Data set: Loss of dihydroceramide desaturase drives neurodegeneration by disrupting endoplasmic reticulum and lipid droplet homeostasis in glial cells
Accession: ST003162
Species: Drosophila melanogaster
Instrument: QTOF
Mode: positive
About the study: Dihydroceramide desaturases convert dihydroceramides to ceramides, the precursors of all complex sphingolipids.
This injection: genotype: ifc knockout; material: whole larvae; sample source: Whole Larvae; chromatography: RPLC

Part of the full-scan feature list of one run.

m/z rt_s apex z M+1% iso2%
922.101 63 3.8e3 - - -
1296.299 63 3.8e3 - - -
1134.508 63 3.7e3 - - -
924.789 63 3.2e3 - - -
1137.436 63 3.1e3 - - -
1053.400 63 3.1e3 2 178 -
1136.201 63 3.0e3 - - -
984.641 63 2.9e3 3 100 -
1295.843 63 2.9e3 - - -
1425.527 63 2.7e3 - - -
1134.360 63 2.4e3 - - -
1229.132 63 2.4e3 - - -
983.841 63 2.4e3 - - -
1054.192 63 2.2e3 2 136 -
1231.970 63 2.2e3 - - -
1425.729 63 2.2e3 - - -
1233.396 63 2.1e3 - - -
1057.345 63 2.0e3 2 97 -
1229.056 63 2.0e3 - - -
1137.896 63 2.0e3 - - -
1232.217 63 1.8e3 - - -
1134.280 63 1.7e3 - - -
1540.572 63 1.6e3 - - -
1228.971 63 1.6e3 3 138 -
1135.146 63 1.6e3 - - -
1187.857 63 1.3e3 3 189 -
1232.622 63 1.3e3 - - -
1053.759 64 6.5e3 1 57 25
1134.585 64 4.9e3 - - -
1134.737 64 4.6e3 1 80 -
1135.895 64 4.1e3 - - -
1134.812 64 4.0e3 1 82 -
983.309 64 3.9e3 3 129 -
1136.052 64 3.7e3 1 52 -
1230.470 64 3.4e3 2 80 -
1260.282 64 3.3e3 - - -
923.478 64 3.2e3 - - -
1137.666 64 3.0e3 1 67 -
985.043 64 3.0e3 1 86 -
1054.045 64 2.9e3 - - -
